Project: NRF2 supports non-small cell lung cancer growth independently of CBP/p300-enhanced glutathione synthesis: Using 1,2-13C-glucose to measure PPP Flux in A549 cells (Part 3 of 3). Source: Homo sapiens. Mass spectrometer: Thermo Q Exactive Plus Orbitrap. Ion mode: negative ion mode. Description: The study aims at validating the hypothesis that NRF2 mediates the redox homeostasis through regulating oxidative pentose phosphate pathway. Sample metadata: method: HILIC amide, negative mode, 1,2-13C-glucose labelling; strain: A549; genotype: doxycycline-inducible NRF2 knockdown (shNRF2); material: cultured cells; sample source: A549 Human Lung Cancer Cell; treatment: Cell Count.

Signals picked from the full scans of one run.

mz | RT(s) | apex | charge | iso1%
646.168 | 304 | 3.3e5 | - | -
89.023 | 305 | 3.6e6 | 1 | 10
71.013 | 305 | 1.4e6 | 1 | 13
197.057 | 305 | 1.3e6 | 1 | 7
195.050 | 305 | 7.0e5 | - | -
166.043 | 305 | 6.0e5 | - | -
189.003 | 305 | 3.3e5 | - | -
122.984 | 305 | 3.1e6 | - | -
110.024 | 305 | 2.5e6 | - | -
196.976 | 305 | 1.8e6 | - | -
165.040 | 305 | 5.7e5 | - | -
463.102 | 305 | 5.6e5 | - | -
72.992 | 305 | 5.6e5 | - | -
74.024 | 305 | 4.9e5 | - | -
608.213 | 305 | 2.9e6 | 1 | 18
225.064 | 305 | 1.3e6 | - | -
289.116 | 305 | 1.1e6 | - | -
411.131 | 305 | 1.0e6 | - | -
169.039 | 305 | 4.5e5 | - | -
594.197 | 305 | 4.0e5 | - | -
80.016 | 305 | 3.8e5 | - | -
60.520 | 305 | 3.4e5 | - | -
159.527 | 305 | 1.2e6 | 2 | 13
436.059 | 305 | 1.1e6 | 2 | 63
525.660 | 305 | 6.8e5 | 2 | 50
217.054 | 305 | 4.7e5 | - | -
251.061 | 306 | 1.8e6 | 2 | 26
128.034 | 306 | 1.8e6 | - | -
344.024 | 306 | 7.0e5 | - | -
434.127 | 306 | 6.7e5 | 2 | 42
617.193 | 306 | 5.4e5 | 2 | 47
252.064 | 306 | 5.2e5 | - | -
243.077 | 306 | 4.0e5 | - | -
527.090 | 306 | 3.4e5 | 2 | 97
687.199 | 306 | 3.1e5 | 1 | 61
196.061 | 306 | 1.6e6 | 1 | 16
172.061 | 306 | 9.8e5 | 1 | 19
243.062 | 306 | 8.0e5 | - | -
435.557 | 306 | 6.7e5 | - | -
345.529 | 306 | 6.7e5 | 2 | 49
262.025 | 306 | 6.5e5 | - | -
80.016 | 306 | 5.9e5 | - | -
437.062 | 306 | 5.4e5 | 2 | 71
525.111 | 306 | 4.9e5 | - | -
306.065 | 306 | 3.5e6 | 1 | 19
216.051 | 306 | 2.7e6 | - | -
284.041 | 306 | 1.8e6 | 1 | 20
344.526 | 306 | 1.3e6 | 2 | 48
146.045 | 306 | 6.0e5 | - | -
507.142 | 306 | 4.3e5 | - | -
75.513 | 306 | 3.2e5 | - | -
218.035 | 306 | 3.1e5 | - | -
258.062 | 306 | 3.0e5 | - | -
342.044 | 306 | 1.9e6 | 1 | 18
686.196 | 306 | 8.8e5 | - | -
506.992 | 307 | 3.3e6 | 1 | 46
111.008 | 307 | 2.0e6 | - | -
508.999 | 307 | 1.7e6 | - | -
427.026 | 307 | 1.5e6 | - | -
244.084 | 307 | 1.3e6 | - | -
117.009 | 307 | 1.1e6 | - | -
429.032 | 307 | 7.4e5 | - | -
428.029 | 307 | 7.3e5 | - | -
168.114 | 307 | 5.2e5 | - | -
242.203 | 307 | 4.9e5 | - | -
244.065 | 307 | 3.8e5 | - | -
259.023 | 307 | 8.0e5 | - | -
290.556 | 307 | 5.6e5 | - | -
426.023 | 307 | 8.9e5 | - | -
132.965 | 307 | 4.1e5 | - | -
133.063 | 307 | 7.1e5 | - | -
430.036 | 307 | 4.0e5 | - | -
290.013 | 308 | 8.3e5 | - | -
381.547 | 308 | 6.9e5 | - | -
383.052 | 308 | 5.6e5 | 2 | 50
505.989 | 308 | 1.9e6 | - | -
582.038 | 308 | 1.6e6 | - | -
60.992 | 308 | 1.5e6 | - | -
583.041 | 308 | 9.7e5 | - | -
403.999 | 308 | 9.2e5 | - | -
382.048 | 308 | 8.8e5 | 2 | 54
584.044 | 308 | 8.5e5 | 1 | 56
510.002 | 308 | 8.4e5 | - | -
115.030 | 308 | 8.2e5 | 1 | 16
290.515 | 308 | 7.9e5 | 2 | 60
117.018 | 308 | 4.9e5 | - | -
405.002 | 308 | 4.5e5 | - | -
127.000 | 308 | 2.3e6 | - | -
581.034 | 308 | 1.1e6 | - | -
117.009 | 308 | 1.0e6 | - | -
402.995 | 308 | 8.5e5 | - | -
177.031 | 308 | 7.4e5 | - | -
406.005 | 308 | 4.8e5 | - | -
292.020 | 308 | 3.5e5 | - | -
579.028 | 308 | 3.1e5 | - | -
291.519 | 309 | 4.8e5 | - | -
89.023 | 309 | 2.5e6 | - | -
87.008 | 309 | 6.1e5 | - | -
133.008 | 309 | 5.7e5 | - | -
133.009 | 309 | 4.5e5 | - | -
113.014 | 309 | 3.4e5 | - | -
89.023 | 310 | 2.6e6 | - | -
134.046 | 310 | 1.7e6 | - | -
117.009 | 310 | 8.9e5 | - | -
423.091 | 310 | 3.7e5 | - | -
387.118 | 310 | 3.6e5 | - | -
155.001 | 310 | 2.6e6 | - | -
130.086 | 310 | 2.3e6 | - | -
123.901 | 310 | 8.6e5 | - | -
88.039 | 310 | 4.2e6 | - | -
127.000 | 310 | 2.7e6 | - | -
422.088 | 310 | 1.1e6 | - | -
239.016 | 311 | 3.3e5 | - | -
221.060 | 311 | 1.9e6 | 1 | 10
60.992 | 311 | 1.5e6 | - | -
114.935 | 311 | 7.9e5 | - | -
171.910 | 311 | 3.2e5 | - | -
155.001 | 311 | 2.9e6 | - | -
130.086 | 311 | 2.2e6 | - | -
125.899 | 311 | 3.0e5 | - | -
91.030 | 311 | 1.1e6 | - | -
194.946 | 311 | 7.0e5 | - | -
223.020 | 311 | 3.1e5 | - | -
178.972 | 312 | 6.3e5 | - | -
158.938 | 312 | 3.9e5 | - | -
96.959 | 312 | 3.7e5 | - | -
132.965 | 312 | 3.1e5 | - | -
89.023 | 312 | 2.3e6 | - | -
485.972 | 312 | 1.6e6 | - | -
403.999 | 312 | 1.3e6 | - | -
89.990 | 312 | 3.3e5 | - | -
483.965 | 313 | 2.9e6 | 1 | 49
486.975 | 313 | 9.7e5 | 1 | 27
407.009 | 313 | 3.9e5 | - | -
156.981 | 313 | 3.5e5 | - | -
482.962 | 313 | 1.7e6 | - | -
91.030 | 313 | 1.1e6 | - | -
425.081 | 313 | 2.1e6 | 1 | 18
402.995 | 313 | 7.8e5 | - | -
406.005 | 314 | 7.5e5 | - | -
405.002 | 314 | 6.8e5 | - | -
133.020 | 314 | 3.7e5 | - | -
255.233 | 314 | 1.1e6 | - | -
68.018 | 314 | 3.6e5 | - | -
174.946 | 314 | 3.5e6 | - | -
184.985 | 314 | 1.5e6 | 1 | 7
67.906 | 314 | 1.4e6 | - | -
272.089 | 314 | 1.2e6 | 1 | 18
110.024 | 314 | 1.1e6 | - | -
186.992 | 314 | 1.0e6 | - | -
396.602 | 314 | 8.1e5 | 2 | 45
117.009 | 314 | 7.6e5 | - | -
307.069 | 314 | 7.4e5 | 2 | 42
232.979 | 314 | 5.8e5 | - | -
197.993 | 314 | 4.8e5 | - | -
67.905 | 314 | 3.9e5 | - | -
234.914 | 314 | 3.3e5 | - | -
196.994 | 315 | 4.9e6 | 1 | 4
316.060 | 315 | 1.6e6 | 2 | 30
154.946 | 315 | 1.3e6 | - | -
119.016 | 315 | 1.1e6 | - | -
221.030 | 315 | 8.0e5 | - | -
173.957 | 315 | 7.7e5 | - | -
338.049 | 315 | 5.0e5 | - | -
334.026 | 315 | 4.0e5 | - | -
178.983 | 315 | 3.5e5 | - | -
283.264 | 315 | 8.6e5 | - | -
633.128 | 315 | 8.4e5 | 1 | 31
174.954 | 315 | 5.5e5 | - | -
119.034 | 315 | 4.2e5 | - | -
68.018 | 315 | 4.0e5 | - | -
232.925 | 315 | 3.5e5 | - | -
68.129 | 315 | 3.2e5 | - | -
333.029 | 315 | 1.1e6 | 2 | 41
179.037 | 315 | 4.8e5 | - | -
158.938 | 315 | 4.5e5 | - | -
317.064 | 315 | 4.1e5 | - | -
198.983 | 315 | 3.5e5 | - | -
132.963 | 315 | 4.7e5 | - | -
127.000 | 316 | 1.9e6 | - | -
449.105 | 316 | 1.5e6 | 1 | 28
119.016 | 316 | 1.0e6 | - | -
61.987 | 316 | 1.3e6 | - | -
133.064 | 316 | 3.4e5 | - | -
111.008 | 317 | 1.6e6 | - | -
127.000 | 317 | 2.8e6 | - | -
231.978 | 317 | 3.8e5 | - | -
205.035 | 317 | 3.1e5 | - | -
89.023 | 318 | 2.5e6 | - | -
112.050 | 318 | 2.0e6 | - | -
82.953 | 318 | 1.4e6 | - | -
113.014 | 318 | 4.7e5 | - | -
155.001 | 318 | 3.4e6 | - | -
61.987 | 318 | 1.7e6 | - | -
116.927 | 318 | 1.1e6 | - | -
196.894 | 318 | 8.2e5 | - | -
288.950 | 318 | 2.9e5 | - | -
176.935 | 319 | 7.3e5 | - | -
482.981 | 319 | 5.9e5 | - | -
340.996 | 319 | 6.3e5 | - | -
